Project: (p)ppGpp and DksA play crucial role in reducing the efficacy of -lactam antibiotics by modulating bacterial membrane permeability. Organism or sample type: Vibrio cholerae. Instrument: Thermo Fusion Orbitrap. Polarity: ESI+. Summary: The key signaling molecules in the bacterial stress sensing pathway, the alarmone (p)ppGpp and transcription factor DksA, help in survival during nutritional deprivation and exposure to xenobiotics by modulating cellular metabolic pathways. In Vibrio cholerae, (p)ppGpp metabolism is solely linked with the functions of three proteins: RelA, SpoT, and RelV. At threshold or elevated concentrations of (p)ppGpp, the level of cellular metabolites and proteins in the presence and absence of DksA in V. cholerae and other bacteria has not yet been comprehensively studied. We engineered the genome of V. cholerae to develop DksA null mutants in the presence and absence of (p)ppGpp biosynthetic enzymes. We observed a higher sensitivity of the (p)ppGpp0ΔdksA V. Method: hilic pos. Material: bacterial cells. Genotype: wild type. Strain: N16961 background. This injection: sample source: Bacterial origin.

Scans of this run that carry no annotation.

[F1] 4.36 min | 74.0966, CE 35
57.1777/19 63.4512/21 70.1068/22 74.0968/999

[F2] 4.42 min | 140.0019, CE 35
50.7078/413 55.2964/443 59.0827/450 63.3878/391 65.2892/386 69.0337/999 112.1135/500

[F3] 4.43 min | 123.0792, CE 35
78.0342/235 80.0499/999 82.0527/604 112.1444/162

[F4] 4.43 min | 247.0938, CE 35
54.0407/47 74.0071/49 112.8962/475 114.8934/192 120.8699/45 136.0624/999 210.1048/44 224.2185/46 244.9293/49 247.0942/163

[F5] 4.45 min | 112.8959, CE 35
60.0652/112 80.0454/145 95.0242/187 105.0413/131 112.8962/999

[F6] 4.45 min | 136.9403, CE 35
60.9835/258 81.0702/707 87.8916/308 92.0248/273 102.9194/286 107.9422/293 114.8416/304 119.0355/999

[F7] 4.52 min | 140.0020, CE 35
55.0234/761 60.9968/698 66.9457/752 69.0337/999

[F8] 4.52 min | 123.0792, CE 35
80.0498/999 82.0527/570 96.0446/265 100.0830/184

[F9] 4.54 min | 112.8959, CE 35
61.9831/154 90.8695/144 95.0242/163 112.8963/999

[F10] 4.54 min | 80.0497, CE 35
53.0389/90 80.0499/999

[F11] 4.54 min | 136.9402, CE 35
81.0701/655 92.0247/294 95.0860/341 97.0252/288 119.0355/999

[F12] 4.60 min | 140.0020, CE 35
69.0338/999 82.1151/675 96.9441/663 104.0682/769

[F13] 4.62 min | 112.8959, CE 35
70.0655/181 95.0243/210 95.9272/136 112.8961/999

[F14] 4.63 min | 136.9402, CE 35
81.0702/399 91.0980/241 92.0248/296 119.0355/999

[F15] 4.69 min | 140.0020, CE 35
69.0338/999 71.0916/792 71.9673/775 85.0628/637

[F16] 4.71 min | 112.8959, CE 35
86.0285/171 95.0245/236 97.8932/189 112.8964/999

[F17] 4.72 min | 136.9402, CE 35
81.0702/806 95.0858/426 119.0356/999

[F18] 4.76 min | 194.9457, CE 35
59.0494/792 107.0492/718 135.0445/999 164.9214/671

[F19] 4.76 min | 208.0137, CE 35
74.9743/205 105.0141/235 108.1275/202 111.9255/201 120.0814/999 149.9651/221 149.9740/255 149.9946/235 150.0045/236 182.8186/237

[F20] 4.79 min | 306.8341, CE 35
57.0701/100 83.9711/90 94.9832/76 112.8960/200 149.0237/260 174.0387/181 188.2165/81 219.1756/129 232.9022/999

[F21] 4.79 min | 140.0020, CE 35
51.6546/549 61.4346/563 69.0337/999 70.5824/651 71.6299/547 79.7569/602 94.7541/528 113.7180/553 124.3910/633

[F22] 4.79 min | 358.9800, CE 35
62.8937/78 72.0812/108 88.0220/565 92.0444/79 116.0533/999 127.0081/75 137.0551/73 192.8659/73 229.9738/136 273.9160/78 289.1487/86 315.3311/89 358.9814/611

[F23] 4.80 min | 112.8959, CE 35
57.9579/157 62.9656/170 71.8784/208 79.0824/177 95.0241/245 99.0809/187 109.9930/172 112.8963/999

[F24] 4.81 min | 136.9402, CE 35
81.0701/724 94.0403/278 119.0355/999

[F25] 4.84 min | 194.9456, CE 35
52.2190/674 58.2648/718 85.3659/758 87.5278/768 107.0493/709 135.0442/999 154.4366/780

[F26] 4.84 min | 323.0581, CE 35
89.0600/453 112.8960/991 114.8934/999 323.0585/951

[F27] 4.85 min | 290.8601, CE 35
57.0338/999 59.0605/421 110.9502/442 216.9289/820 252.2231/453

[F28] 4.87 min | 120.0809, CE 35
77.0388/261 95.0493/254 103.0545/640 116.1475/224 120.0811/999

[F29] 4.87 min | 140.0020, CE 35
50.3504/591 51.8726/574 58.6797/635 59.4658/678 69.0338/999 73.1810/617 84.7393/667 104.8824/699 117.7900/575

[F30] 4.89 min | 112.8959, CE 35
55.0070/182 70.9857/197 112.8961/999

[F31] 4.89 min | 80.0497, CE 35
53.0389/73 80.0499/999

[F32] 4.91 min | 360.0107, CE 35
55.8904/475 105.0337/556 112.8962/786 116.0531/732 140.8828/345 149.9771/433 149.9954/519 163.0757/601 360.0109/999

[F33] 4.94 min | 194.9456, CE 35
52.0159/435 59.0494/406 97.9512/425 135.0445/999 154.1847/442

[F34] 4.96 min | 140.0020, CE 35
52.1950/621 55.7895/595 56.7322/715 69.0338/999 70.8504/672 83.4729/642 100.0460/699 105.2905/646 109.5480/654 121.4144/750

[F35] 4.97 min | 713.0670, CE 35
133.8752/814 161.8149/999 202.9252/900 327.6957/911 510.3773/929 623.6523/898

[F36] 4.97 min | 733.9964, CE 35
76.9124/637 112.8961/999 314.7965/631 334.7065/756 348.7478/595 368.2179/568 457.3512/638 476.3264/645 499.8605/734

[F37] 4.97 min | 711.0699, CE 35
53.4603/295 65.2680/319 70.4367/280 79.8537/312 91.4455/319 107.5616/289 111.4409/360 112.8962/623 114.3420/354 173.5344/999 198.3199/300 237.0678/326 246.5876/285 282.0836/403

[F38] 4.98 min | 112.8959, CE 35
70.0654/164 95.0244/148 112.8962/999

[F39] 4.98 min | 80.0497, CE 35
53.0389/88 80.0499/999

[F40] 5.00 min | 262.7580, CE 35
59.0493/165 72.9073/58 112.8962/999 114.8935/582 219.7843/57 228.1861/61

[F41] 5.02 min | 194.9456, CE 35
55.0374/514 59.0494/871 63.9091/511 71.9522/631 72.9845/555 74.1033/537 125.1371/559 135.0444/999

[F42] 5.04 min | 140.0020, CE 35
69.0338/999 97.9668/468 120.9850/435

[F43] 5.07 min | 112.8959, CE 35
54.3899/113 67.6962/117 92.3554/123 92.3641/126 100.5573/131 101.3906/132 112.8963/999

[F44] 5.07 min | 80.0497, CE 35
53.0389/73 80.0499/999

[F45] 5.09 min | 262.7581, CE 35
57.0702/48 59.0494/112 103.0753/44 112.8962/999 114.8936/472 120.9841/39 163.8873/42

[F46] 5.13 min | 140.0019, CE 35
75.1355/745 77.6637/888 79.3544/866 81.5517/910 127.5433/999

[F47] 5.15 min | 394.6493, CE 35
62.9286/61 101.9884/69 108.0520/61 112.8963/999 114.8935/297 118.0592/71 170.8340/75 301.7141/68 348.3643/71 377.2637/783 378.2679/140

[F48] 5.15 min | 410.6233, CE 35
53.0275/55 57.0620/71 104.9301/56 112.8962/999 114.8935/307 149.9677/53 149.9942/55 150.0037/68 164.0466/67 260.7604/61 262.7588/93 285.1823/57 317.8684/64

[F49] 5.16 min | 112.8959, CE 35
62.9887/129 70.0654/174 81.9113/150 110.8736/128 112.8962/999

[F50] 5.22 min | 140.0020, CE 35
69.0339/999 73.0918/538 125.8659/494

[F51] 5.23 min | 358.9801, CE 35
51.9351/97 59.9904/131 60.9291/77 72.0810/98 88.0218/388 91.0678/78 97.9632/98 112.8961/117 114.8935/88 116.0533/999 216.1722/84 226.8698/98 229.9736/116 255.7168/102 287.9947/90 311.1430/103 358.9811/679

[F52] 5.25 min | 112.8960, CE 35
50.9401/114 55.0115/119 61.9906/125 112.8963/999

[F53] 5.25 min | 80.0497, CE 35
53.0389/84 80.0499/999

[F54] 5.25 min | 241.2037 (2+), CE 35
57.0701/29 58.0655/999 67.0545/32 79.0547/27 81.0703/208 84.0813/66 95.0858/46 98.9758/138 116.9863/45 123.1174/183 140.0022/25 140.1441/66 177.0080/25 241.2045/251 342.2650/428 343.2692/72 464.3750/21

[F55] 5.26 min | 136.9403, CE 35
73.9218/281 80.0245/346 81.0702/792 82.9437/313 92.0247/509 95.0859/349 104.0392/298 119.0356/999

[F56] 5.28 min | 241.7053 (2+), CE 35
57.0702/58 58.0655/999 79.1875/36 81.0703/194 82.0736/46 84.0810/53 85.0186/36 92.2663/33 94.1580/37 97.3224/33 98.9758/312 116.9862/103 123.1173/156 140.1437/61 142.1594/55 173.5464/137 177.0079/53 241.7063/96 291.3138/32 342.2655/311 343.2689/87 442.9786/35

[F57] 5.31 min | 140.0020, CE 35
51.7769/642 53.1861/644 57.9951/683 60.2505/631 69.0338/999 75.4717/737 75.5945/611 84.1702/641 87.5033/580 116.0044/680

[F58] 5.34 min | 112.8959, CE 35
62.8912/147 70.0652/168 92.0817/144 112.8963/999

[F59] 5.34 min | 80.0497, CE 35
53.0389/91 80.0499/999

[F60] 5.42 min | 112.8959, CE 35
51.0308/228 54.9190/182 70.0653/283 112.8962/999

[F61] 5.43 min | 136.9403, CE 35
81.0702/793 94.0403/611 95.0860/450 104.9916/293 119.0357/999 120.0390/305 133.0503/354

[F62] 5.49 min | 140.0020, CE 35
68.0293/460 69.0338/999 113.0527/476 120.8713/452

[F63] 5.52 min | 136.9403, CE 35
79.0985/277 81.0701/955 119.0355/999 127.1371/356 127.1704/288
